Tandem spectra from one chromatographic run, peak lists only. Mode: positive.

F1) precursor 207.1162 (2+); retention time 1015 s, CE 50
50.0369 -> 21; 59.1043 -> 22
70.0649 -> 26; 71.0868 -> 20
76.0901 -> 22; 85.6832 -> 26
88.0027 -> 23; 99.9097 -> 23
102.1401 -> 21; 110.0716 -> 56
123.4386 -> 20; 228.4051 -> 100
228.4362 -> 42; 392.7307 -> 24

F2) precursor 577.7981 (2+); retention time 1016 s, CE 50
191.1920 -> 5; 228.4177 -> 100
232.0084 -> 5; 339.6601 -> 5
384.9450 -> 5; 430.6950 -> 5
1127.3834 -> 6

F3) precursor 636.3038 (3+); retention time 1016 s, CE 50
228.4247 -> 100; 419.1185 -> 15
1409.4246 -> 17; 1630.0183 -> 17

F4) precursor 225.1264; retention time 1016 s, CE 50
58.0650 -> 98; 72.9961 -> 32
84.0445 -> 98; 86.0963 -> 100
106.9000 -> 30; 168.0678 -> 66
193.1856 -> 29; 225.1250 -> 44

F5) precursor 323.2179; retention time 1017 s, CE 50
53.6675 -> 30; 69.6040 -> 39
84.0806 -> 100; 94.8263 -> 35
96.9675 -> 33; 127.0907 -> 36
187.4531 -> 32; 228.4187 -> 71

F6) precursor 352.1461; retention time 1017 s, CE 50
102.9114 -> 59; 157.5016 -> 50
186.0340 -> 53; 228.3852 -> 46
228.4020 -> 100; 264.3575 -> 50
301.4544 -> 49

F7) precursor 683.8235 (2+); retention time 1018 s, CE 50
187.5211 -> 16; 228.4176 -> 100
300.2714 -> 19; 765.2513 -> 19

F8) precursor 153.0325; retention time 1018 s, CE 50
47.6006 -> 68; 53.5799 -> 69
58.2453 -> 64; 82.0649 -> 100

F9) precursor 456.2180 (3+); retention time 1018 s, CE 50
147.3672 -> 60; 169.7303 -> 56
171.2430 -> 67; 174.0109 -> 54
228.4009 -> 95; 228.4379 -> 98
228.4506 -> 100; 312.3401 -> 58

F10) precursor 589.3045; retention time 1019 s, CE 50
70.0650 -> 15; 152.0671 -> 61
162.0510 -> 14; 180.0629 -> 24
192.2394 -> 11; 234.1065 -> 12
235.1401 -> 29; 262.1509 -> 35
269.8510 -> 10; 280.1620 -> 100
306.1423 -> 32; 436.2091 -> 11
447.2039 -> 10; 540.5181 -> 11

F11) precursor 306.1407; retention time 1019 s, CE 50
123.0406 -> 18; 150.0520 -> 11
152.0666 -> 62; 162.0518 -> 9
169.0955 -> 11; 170.0769 -> 9
178.0587 -> 100; 180.0623 -> 28
233.1246 -> 11; 235.1408 -> 15
262.1504 -> 12; 280.1617 -> 63

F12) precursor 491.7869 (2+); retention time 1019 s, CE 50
110.0716 -> 38; 128.8058 -> 25
228.4048 -> 100; 228.4421 -> 50
228.4656 -> 26; 235.6781 -> 27
729.2001 -> 28

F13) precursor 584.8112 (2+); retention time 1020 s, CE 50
179.5826 -> 6; 228.3938 -> 14
228.4248 -> 100; 279.8918 -> 7
584.8095 -> 15; 865.6924 -> 7

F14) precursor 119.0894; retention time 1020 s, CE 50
73.0839 -> 100; 81.0751 -> 68
103.0539 -> 91; 112.0655 -> 65

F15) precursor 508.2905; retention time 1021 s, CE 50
58.0651 -> 95; 143.8361 -> 30
168.0689 -> 78; 225.1273 -> 100

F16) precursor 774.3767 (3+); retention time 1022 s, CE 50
228.4041 -> 100; 281.0952 -> 38

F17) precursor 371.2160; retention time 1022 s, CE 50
62.8848 -> 42; 84.0134 -> 43
84.0810 -> 100; 94.8809 -> 51
110.0713 -> 67; 129.1019 -> 56
155.1163 -> 49; 208.8144 -> 49

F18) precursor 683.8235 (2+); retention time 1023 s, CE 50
173.5464 -> 26; 217.8031 -> 30
228.4045 -> 100; 228.4362 -> 61
245.4541 -> 30; 298.5576 -> 34
1095.8885 -> 31; 1159.1803 -> 35

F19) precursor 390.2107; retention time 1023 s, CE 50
70.0650 -> 100; 123.0348 -> 37
129.1018 -> 43; 269.7456 -> 36

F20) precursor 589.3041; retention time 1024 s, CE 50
70.0653 -> 27; 152.0673 -> 49
262.1522 -> 27; 280.1619 -> 100
306.1437 -> 29; 336.2592 -> 22
545.7109 -> 22

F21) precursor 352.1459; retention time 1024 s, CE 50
54.7507 -> 27; 62.3701 -> 31
62.4763 -> 30; 64.4269 -> 31
197.6802 -> 28; 228.4137 -> 100
333.3684 -> 31

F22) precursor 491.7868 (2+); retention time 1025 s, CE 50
176.1180 -> 11; 228.4173 -> 100
247.0950 -> 9; 248.7520 -> 11
449.6748 -> 10

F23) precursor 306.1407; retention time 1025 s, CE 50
57.8916 -> 8; 114.8946 -> 9
152.0671 -> 18; 169.0957 -> 20
178.0582 -> 100; 180.0639 -> 11
280.1624 -> 10

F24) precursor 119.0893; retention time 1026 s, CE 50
40.3347 -> 52; 41.5166 -> 57
44.2333 -> 65; 56.0493 -> 69
73.0840 -> 100; 91.0545 -> 63

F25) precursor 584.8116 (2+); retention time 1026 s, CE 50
182.2176 -> 12; 228.4184 -> 100
269.6815 -> 11

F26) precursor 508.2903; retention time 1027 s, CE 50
58.0654 -> 94; 74.8935 -> 97
96.0810 -> 100; 156.8914 -> 100

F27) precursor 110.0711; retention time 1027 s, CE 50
58.0692 -> 11; 83.0603 -> 49
93.0444 -> 23; 110.0714 -> 100

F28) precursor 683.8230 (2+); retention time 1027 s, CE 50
154.7052 -> 19; 179.1897 -> 21
199.8533 -> 21; 228.4164 -> 100
413.2856 -> 22

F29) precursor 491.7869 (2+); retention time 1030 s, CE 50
110.0716 -> 47; 197.1278 -> 21
228.4072 -> 100; 228.4383 -> 37
257.4242 -> 16; 355.2218 -> 20
643.6337 -> 17; 657.0188 -> 14

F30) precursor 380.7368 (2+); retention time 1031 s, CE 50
84.0807 -> 54; 88.0234 -> 14
96.3234 -> 15; 228.4180 -> 100

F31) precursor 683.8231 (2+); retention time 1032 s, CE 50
148.7353 -> 17; 171.0781 -> 14
228.3979 -> 31; 228.4284 -> 100
329.2961 -> 16; 467.0353 -> 16
626.9783 -> 17

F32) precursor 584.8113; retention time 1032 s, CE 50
70.0651 -> 100; 84.0806 -> 59
130.8388 -> 38; 142.0757 -> 39

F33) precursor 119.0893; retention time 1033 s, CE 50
59.6879 -> 100; 73.0838 -> 97
83.1687 -> 86

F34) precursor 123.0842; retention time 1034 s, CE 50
44.0651 -> 32; 57.0529 -> 100
105.0739 -> 92

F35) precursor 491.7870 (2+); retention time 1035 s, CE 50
110.0712 -> 83; 113.7490 -> 26
140.9590 -> 29; 144.6782 -> 25
176.1176 -> 61; 188.8090 -> 24
197.1283 -> 52; 209.1233 -> 26
223.1557 -> 32; 227.5148 -> 28
228.4041 -> 100; 228.4343 -> 64
411.7676 -> 32; 466.3958 -> 35

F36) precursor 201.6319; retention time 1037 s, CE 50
60.0557 -> 21; 70.0651 -> 100
80.9549 -> 17; 101.8561 -> 17

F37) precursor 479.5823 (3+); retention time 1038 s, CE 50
168.5280 -> 32; 216.3392 -> 29
228.4079 -> 100; 228.4619 -> 38
268.4914 -> 37; 685.1595 -> 37
786.0945 -> 39; 932.7609 -> 35

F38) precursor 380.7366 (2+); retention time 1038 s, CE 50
84.0807 -> 63; 95.8960 -> 19
96.0473 -> 18; 129.1020 -> 25
146.5066 -> 23; 228.4279 -> 100
305.5954 -> 20; 392.4611 -> 21
604.8181 -> 21

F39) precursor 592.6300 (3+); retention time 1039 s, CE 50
181.5049 -> 19; 228.3559 -> 24
228.4176 -> 100; 228.4426 -> 32
344.7605 -> 23; 774.1622 -> 24
1178.0093 -> 25

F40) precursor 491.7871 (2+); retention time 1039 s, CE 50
110.1143 -> 46; 112.0740 -> 42
133.0601 -> 42; 139.8901 -> 42
161.5266 -> 48; 228.4276 -> 100
544.6280 -> 41; 924.1368 -> 42

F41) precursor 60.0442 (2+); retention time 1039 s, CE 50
42.0337 -> 16; 43.0177 -> 31
60.0443 -> 100; 74.3974 -> 2
74.6701 -> 2; 81.3253 -> 2

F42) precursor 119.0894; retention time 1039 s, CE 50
47.9478 -> 47; 55.3747 -> 51
58.2522 -> 44; 73.0841 -> 100
90.7392 -> 44; 104.8572 -> 45

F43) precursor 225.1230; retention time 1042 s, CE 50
58.0651 -> 100; 84.0445 -> 96
86.0962 -> 70; 168.0692 -> 65
225.1258 -> 52

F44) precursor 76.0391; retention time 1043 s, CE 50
59.0676 -> 100

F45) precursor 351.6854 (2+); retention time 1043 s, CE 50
86.0599 -> 47; 119.1643 -> 35
157.2513 -> 48; 164.3433 -> 37
228.4209 -> 100; 260.0995 -> 34
329.0233 -> 41

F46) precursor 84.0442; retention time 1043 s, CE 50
56.0493 -> 100; 84.0443 -> 46

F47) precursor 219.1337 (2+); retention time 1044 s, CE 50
54.7133 -> 15; 55.6673 -> 15
60.0445 -> 34; 72.0808 -> 26
74.0601 -> 50; 84.0806 -> 70
86.0963 -> 38; 173.1272 -> 15
199.4024 -> 15; 200.9044 -> 15
210.5028 -> 13; 228.4246 -> 100
258.5437 -> 16; 316.0528 -> 15

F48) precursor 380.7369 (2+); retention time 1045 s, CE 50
84.0808 -> 26; 150.7775 -> 8
151.9001 -> 8; 194.5775 -> 8
228.4057 -> 100; 228.4379 -> 42
332.8931 -> 8; 405.2390 -> 7
530.9838 -> 8

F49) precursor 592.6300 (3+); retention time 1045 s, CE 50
156.7075 -> 55; 228.4093 -> 100
355.6497 -> 55; 738.0248 -> 68

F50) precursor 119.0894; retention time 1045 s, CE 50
53.9346 -> 46; 60.9369 -> 46
73.0841 -> 100; 91.0547 -> 66
119.0896 -> 57

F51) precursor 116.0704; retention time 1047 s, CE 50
70.0650 -> 100; 116.0705 -> 21

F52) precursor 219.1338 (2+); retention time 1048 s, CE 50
56.0494 -> 7; 60.0443 -> 9
72.0808 -> 7; 74.0598 -> 12
84.0806 -> 100; 86.0962 -> 8
104.8190 -> 6; 105.1909 -> 6
129.8812 -> 5; 136.0761 -> 17
216.1855 -> 7; 228.3990 -> 13
228.4295 -> 31; 279.4983 -> 7

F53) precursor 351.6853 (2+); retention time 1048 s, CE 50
81.0581 -> 17; 86.0600 -> 38
114.4133 -> 20; 157.6822 -> 21
228.4180 -> 100; 253.5673 -> 18
280.5291 -> 17

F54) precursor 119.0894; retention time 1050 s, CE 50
60.2349 -> 70; 62.6163 -> 67
64.1750 -> 62; 73.0840 -> 100
103.0537 -> 98

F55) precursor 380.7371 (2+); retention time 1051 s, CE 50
84.0808 -> 43; 137.4338 -> 15
140.9816 -> 15; 150.7931 -> 15
177.1155 -> 15; 228.4170 -> 100
557.6090 -> 16

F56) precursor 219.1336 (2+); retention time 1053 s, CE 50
56.0496 -> 8; 60.0443 -> 13
62.4531 -> 5; 72.0806 -> 9
72.7893 -> 5; 74.0598 -> 11
84.0807 -> 100; 86.0961 -> 9
116.2534 -> 6; 136.0760 -> 11
228.4226 -> 22; 290.7432 -> 6
402.3847 -> 6

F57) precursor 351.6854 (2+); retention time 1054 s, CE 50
116.6633 -> 15; 160.6762 -> 14
228.4168 -> 100; 561.3219 -> 15
683.7075 -> 17

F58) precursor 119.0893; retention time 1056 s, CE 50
51.8138 -> 60; 53.0004 -> 63
54.4568 -> 64; 58.6611 -> 55
59.2795 -> 62; 71.3233 -> 63
73.0838 -> 100; 83.3531 -> 68
91.0543 -> 71; 99.7415 -> 71

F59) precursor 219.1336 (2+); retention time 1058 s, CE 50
60.0444 -> 58; 61.1755 -> 18
70.7690 -> 19; 74.0603 -> 66
84.0806 -> 84; 86.0964 -> 40
125.7065 -> 20; 147.6905 -> 18
157.2221 -> 18; 179.5480 -> 18
198.8333 -> 22; 215.9816 -> 17
228.4046 -> 100; 228.4360 -> 42

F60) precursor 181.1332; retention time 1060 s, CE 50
70.0651 -> 100; 84.0445 -> 54
153.1386 -> 52; 181.1351 -> 55

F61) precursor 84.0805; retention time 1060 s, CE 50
56.0493 -> 25; 84.0806 -> 100

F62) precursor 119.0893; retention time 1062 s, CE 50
42.2095 -> 79; 73.0844 -> 100
91.0542 -> 74; 93.9414 -> 78
97.4740 -> 80; 102.5443 -> 69
109.6999 -> 74

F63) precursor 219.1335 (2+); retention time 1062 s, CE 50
60.0444 -> 79; 72.0807 -> 48
74.0601 -> 92; 84.0807 -> 65
86.0967 -> 100; 127.3598 -> 33
128.4126 -> 34; 133.3078 -> 29
216.7604 -> 30; 228.4126 -> 55
295.8137 -> 38; 356.8294 -> 29
381.8077 -> 29; 419.3557 -> 35

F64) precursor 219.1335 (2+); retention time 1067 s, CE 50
60.0444 -> 19; 72.0807 -> 12
73.5257 -> 7; 74.0599 -> 37
82.5216 -> 7; 84.0808 -> 9
86.0965 -> 16; 132.1032 -> 7
145.7214 -> 8; 195.4941 -> 8
228.4177 -> 100

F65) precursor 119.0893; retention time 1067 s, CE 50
51.6405 -> 87; 52.2224 -> 100
55.7752 -> 88; 63.4166 -> 94
72.0807 -> 92; 73.0839 -> 99
78.5865 -> 87; 85.5083 -> 92

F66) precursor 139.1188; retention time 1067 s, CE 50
70.0653 -> 57; 73.9041 -> 53
139.1227 -> 100

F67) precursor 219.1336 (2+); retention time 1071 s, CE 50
51.7887 -> 18; 56.0492 -> 18
60.0443 -> 55; 68.6595 -> 16
72.0808 -> 27; 73.0457 -> 16
73.9305 -> 18; 74.0599 -> 48
86.0964 -> 50; 140.9819 -> 18
173.1285 -> 17; 228.4103 -> 100

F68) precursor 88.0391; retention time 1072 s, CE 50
42.0338 -> 100; 57.7691 -> 26
69.4147 -> 27; 74.4373 -> 31
88.0389 -> 32

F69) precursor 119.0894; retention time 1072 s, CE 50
42.7345 -> 61; 52.5270 -> 59
62.1362 -> 59; 73.0839 -> 100
85.9225 -> 62; 86.6299 -> 68
88.5542 -> 58; 89.3158 -> 64
114.9555 -> 59

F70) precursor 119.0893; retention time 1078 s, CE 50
42.8901 -> 79; 48.1280 -> 56
54.4087 -> 68; 59.9445 -> 64
73.0841 -> 100

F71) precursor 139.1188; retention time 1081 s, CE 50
40.3647 -> 100; 43.4245 -> 87
64.2684 -> 95; 73.5088 -> 89
87.2611 -> 86

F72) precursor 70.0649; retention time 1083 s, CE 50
43.0541 -> 1; 70.0650 -> 100

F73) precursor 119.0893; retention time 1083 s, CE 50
44.8545 -> 78; 50.3430 -> 83
55.1983 -> 69; 57.2369 -> 88
73.0841 -> 100; 74.1911 -> 80
82.5941 -> 68; 93.1776 -> 80
114.5172 -> 90

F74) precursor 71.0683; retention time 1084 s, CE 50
59.9665 -> 7; 71.0683 -> 100

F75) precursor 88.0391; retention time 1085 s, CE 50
40.0509 -> 26; 42.0338 -> 100
88.0393 -> 31

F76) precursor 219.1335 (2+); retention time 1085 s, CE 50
59.2692 -> 24; 60.0443 -> 68
72.0808 -> 39; 74.0601 -> 62
86.0963 -> 63; 86.6296 -> 22
90.1726 -> 25; 105.4374 -> 25
132.1015 -> 25; 179.2832 -> 25
213.0026 -> 24; 228.3991 -> 54
228.4308 -> 100; 343.7678 -> 27

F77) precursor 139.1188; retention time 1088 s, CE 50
70.0651 -> 100; 80.2661 -> 80
95.1543 -> 94; 113.8687 -> 85
130.2875 -> 80

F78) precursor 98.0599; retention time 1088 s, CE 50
70.0651 -> 100; 98.0601 -> 66

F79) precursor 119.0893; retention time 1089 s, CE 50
55.6831 -> 69; 56.3345 -> 76
73.0838 -> 100; 74.8770 -> 71
103.0543 -> 78

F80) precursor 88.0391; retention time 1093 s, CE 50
42.0337 -> 100; 44.8061 -> 47
88.0394 -> 71

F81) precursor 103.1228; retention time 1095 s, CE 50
43.0020 -> 65; 56.0492 -> 94
86.0964 -> 100

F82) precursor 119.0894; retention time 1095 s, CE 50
84.1168 -> 87; 91.9270 -> 100
97.9310 -> 82; 102.9892 -> 79

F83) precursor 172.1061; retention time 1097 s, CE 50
45.9170 -> 48; 46.2759 -> 48
49.3061 -> 50; 126.1008 -> 100

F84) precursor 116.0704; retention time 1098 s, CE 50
70.0650 -> 100; 116.0704 -> 22

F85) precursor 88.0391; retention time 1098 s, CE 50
42.0338 -> 100; 54.9244 -> 34
70.0648 -> 48

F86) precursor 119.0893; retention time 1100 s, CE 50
47.1512 -> 89; 50.0745 -> 99
73.0841 -> 100; 83.8454 -> 88
87.6137 -> 92; 94.8443 -> 99
111.8120 -> 93

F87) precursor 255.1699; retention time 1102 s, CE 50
70.7340 -> 16; 115.9903 -> 12
204.3231 -> 16; 205.2892 -> 12
228.4178 -> 100

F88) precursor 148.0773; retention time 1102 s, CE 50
40.1270 -> 39; 60.7967 -> 36
77.5943 -> 42; 84.0443 -> 100
95.0109 -> 46; 107.2886 -> 45
137.7260 -> 42

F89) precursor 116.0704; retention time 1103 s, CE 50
70.0650 -> 100; 116.0705 -> 21

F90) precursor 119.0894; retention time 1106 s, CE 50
42.2698 -> 67; 48.8422 -> 67
71.3423 -> 56; 92.7034 -> 67
103.0541 -> 100

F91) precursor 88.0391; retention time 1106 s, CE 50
42.0338 -> 100; 53.0529 -> 31
88.0394 -> 29

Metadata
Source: Escherichia coli
Instrument: Thermo Orbitrap Exploris 240
Time: 0 h
Material: culture supernatant
Dose: 4x MIC
Strain: clinical isolate
Project: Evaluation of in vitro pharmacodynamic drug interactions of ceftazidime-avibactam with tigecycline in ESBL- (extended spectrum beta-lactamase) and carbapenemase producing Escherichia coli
